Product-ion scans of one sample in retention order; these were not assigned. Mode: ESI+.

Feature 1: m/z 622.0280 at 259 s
strong (>30%): 622.032
medium (5-30%): 540.012
weak (<5%): 184.072 247.924 475.992 352.941 287.945 329.961 391.319 393.982 227.930 228.907 255.224 620.239 161.132 477.991 203.931 292.913 289.950 285.952 486.261 265.057

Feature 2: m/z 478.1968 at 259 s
strong (>30%): 478.194 450.194
medium (5-30%): 418.184 255.109 315.150 398.348 124.072 318.161 211.151 205.014 165.092 237.910 80.947 293.195 362.148 345.172 371.166 212.092 462.278 237.117 286.146 288.096

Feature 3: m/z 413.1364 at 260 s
strong (>30%): 142.938
medium (5-30%): 413.134 254.204 199.150 160.945 271.208 411.214 145.047 157.103 245.990 205.085 253.197 213.161 182.102 297.187 285.107 334.184 393.199 109.098 253.172 297.104 171.119

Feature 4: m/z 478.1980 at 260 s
strong (>30%): 478.198
medium (5-30%): 251.120 285.117 385.877 391.185 390.179 432.191 190.106 330.156 202.086 304.146 164.070 236.992 139.076 260.093 377.174 316.036 126.020 141.070 361.082 433.186 209.960

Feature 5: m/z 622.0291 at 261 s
strong (>30%): 622.028
medium (5-30%): 540.004 289.946 475.996 269.936 274.937
weak (<5%): 446.261 393.972 228.916 349.962 579.170 331.942 299.141 349.089 351.952 239.179 558.020 413.983 433.985 226.911 414.310 227.926

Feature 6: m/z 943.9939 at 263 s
strong (>30%): 943.992
medium (5-30%): 798.916 318.841 324.209 874.064 214.924 652.212 202.122 291.151 904.261 239.138 210.887 532.724 789.584 292.782 699.834 211.146 142.935 181.090 940.874 193.066 640.946

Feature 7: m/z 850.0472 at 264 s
strong (>30%): 808.001
medium (5-30%): 850.038 809.007 337.114 442.257 563.954 236.968 226.928 251.054 216.948 839.260 267.070 201.102 535.041 544.961 145.098 168.059 395.992 491.351 445.176 846.894 139.034

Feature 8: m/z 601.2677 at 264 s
strong (>30%): 299.140 601.272 285.122
medium (5-30%): 123.117 253.135 297.127 255.119 227.120 300.114 226.110 241.096 504.958 511.704 584.270 531.189 392.191 237.106 225.103 241.134 424.096 358.010 319.903

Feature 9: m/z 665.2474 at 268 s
strong (>30%): 333.107 315.132 188.070 315.097
medium (5-30%): 233.092 160.076 443.146 189.073 647.230 529.208 528.195 291.100 136.074 269.092 335.126 630.264 170.093 156.101 629.225 518.019 262.980 559.166

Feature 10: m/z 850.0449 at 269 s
strong (>30%): 808.004 808.998 850.044
medium (5-30%): 248.914 143.071 408.981 276.954 675.972 241.075 426.946 185.948 286.989 468.162 682.947 806.088 434.976 696.043 492.254 729.834 159.037 399.012 128.955

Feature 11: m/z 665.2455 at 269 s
strong (>30%): 315.137 333.108 315.100 233.088
medium (5-30%): 443.143 334.105 205.100 188.069 162.076 160.075 529.209 269.102 316.133 335.122 187.084 512.206 461.120 300.150 601.231 206.105 629.239 162.041

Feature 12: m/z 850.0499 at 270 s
strong (>30%): 807.996 809.005
medium (5-30%): 359.937 245.932 850.044 563.967 543.961 722.608 142.938 228.911 266.932 587.527 193.999 422.061 279.109 227.931 325.155 601.973 175.987 413.046 608.331 477.213

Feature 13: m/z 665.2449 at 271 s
strong (>30%): 315.133 315.101 333.111 188.074 443.140
medium (5-30%): 232.086 317.112 269.102 334.118 187.085 529.207 347.157 205.092 134.965 233.094 294.876 346.084 591.957 630.234 241.096 180.052 370.138

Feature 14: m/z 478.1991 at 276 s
strong (>30%): 478.194 450.197 362.158 376.162 451.198 269.186
medium (5-30%): 449.153 318.153 437.135 390.179 345.134 295.195 239.117 304.142 473.297 164.930 425.120 462.264 294.207 422.192 169.063 180.104

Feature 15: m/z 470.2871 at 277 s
strong (>30%): 470.290
medium (5-30%): 356.163 128.988 321.000 215.131 270.941 381.055 401.128 329.254 430.888 144.063 79.053 215.900 162.072 254.113 219.097 389.163 391.282 294.209 267.980 467.252 113.068

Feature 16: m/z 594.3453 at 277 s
strong (>30%): 184.072 594.343 104.107 592.318
medium (5-30%): 124.997 591.314 335.151 331.086 162.916 208.107 545.210 361.152 541.483 556.313 591.359 504.275 546.520 136.916 294.174 205.093 408.182 148.072

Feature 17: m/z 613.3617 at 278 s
strong (>30%): 180.102
medium (5-30%): 305.187 613.357 582.252 138.087 327.136 225.103 306.187 154.928 464.180 291.163 242.111 298.115 522.136 157.102 583.256 253.190 597.239
weak (<5%): 158.911 126.081 302.128 466.264

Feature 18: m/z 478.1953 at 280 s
strong (>30%): 478.198
medium (5-30%): 325.123 257.218 450.207 301.136 303.143 143.057 341.071 346.154 377.164 405.174 462.271 167.113 251.114 241.091 145.100 295.110 333.119 186.948 381.155 451.214 268.970

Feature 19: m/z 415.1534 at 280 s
strong (>30%): 142.937
medium (5-30%): 354.183 159.121 200.156 147.112 257.213 238.138 163.103 214.170 339.273 372.198 313.208 283.189 413.186 133.103 273.147 83.084 355.188 399.161 413.116 117.067 128.059

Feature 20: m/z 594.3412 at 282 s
strong (>30%): 594.349 184.074 592.323 104.105
medium (5-30%): 124.997 204.093 406.242 562.058 577.335 411.226 558.316 415.263 424.414 372.151 484.213 218.033 561.031 545.210 131.092 486.207 559.322 560.533

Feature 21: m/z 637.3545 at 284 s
strong (>30%): 461.328 637.357
medium (5-30%): 463.334 422.204 374.710 535.111 378.175 560.936 84.081 269.150 303.124 462.322 387.163 239.167 332.035 359.389 311.022 129.084 553.181 345.180 467.093 284.994

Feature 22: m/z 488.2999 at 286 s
strong (>30%): 488.299
medium (5-30%): 314.176 470.288 229.078 403.230 227.189 133.105 413.237 185.134 406.245 161.068 197.071 313.227 413.154 485.777 169.064 171.034 188.070 396.928 401.173 486.555 413.061

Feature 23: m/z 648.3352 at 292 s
strong (>30%): 648.338 472.302
medium (5-30%): 473.308 299.139 474.311 454.295 469.295 444.288 559.662
weak (<5%): 585.241 223.083 271.138 468.693 524.296 488.263 234.148 182.088 302.131 433.328 612.209 297.134 414.294

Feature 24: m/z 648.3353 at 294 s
strong (>30%): 648.340 472.301
medium (5-30%): 473.321 474.317 212.108 629.213 266.070 236.951 256.065 585.226 456.306 129.104 470.151 553.540 239.079 315.140 210.079 241.101 399.221 557.196 595.228 279.111

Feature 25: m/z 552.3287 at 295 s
strong (>30%): 184.071 552.334 104.105
medium (5-30%): 330.896 535.324 133.084 357.314 186.083 278.218 371.099 234.116 155.097 454.439 528.187 534.330 550.803 435.213 139.931 414.466 240.958 526.986 201.163

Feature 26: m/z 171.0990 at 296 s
strong (>30%): 171.099
medium (5-30%): 115.076 147.935
weak (<5%): 111.113 149.172

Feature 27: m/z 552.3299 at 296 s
strong (>30%): 552.332 184.072 526.993
medium (5-30%): 104.106 115.960 507.995 454.288 159.967 174.980 537.769 229.919 127.099 470.861 361.240 86.098 123.077 527.992 310.970 349.069 488.966 550.341 524.888

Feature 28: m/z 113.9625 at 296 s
strong (>30%): 113.964
medium (5-30%): 90.948 91.007 97.994

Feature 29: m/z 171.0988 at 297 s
strong (>30%): 171.100
medium (5-30%): 131.930 146.068 153.129 109.030 149.933 135.118 100.991 110.067 84.959 80.946 101.058 118.998 149.051

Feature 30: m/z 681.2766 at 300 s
strong (>30%): 299.138 429.166
medium (5-30%): 300.143 369.142 411.153 649.248 271.143 430.164 211.120 174.090 238.118 431.178
weak (<5%): 284.124 482.197 679.341 243.117 647.224

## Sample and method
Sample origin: Homo sapiens
Instrument: maXis 4G
Preparation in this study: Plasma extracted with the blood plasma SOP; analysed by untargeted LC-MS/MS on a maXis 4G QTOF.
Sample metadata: clinical group: liver cirrhosis; material: blood plasma
Study: Nobel twin study blood plasma
Accession: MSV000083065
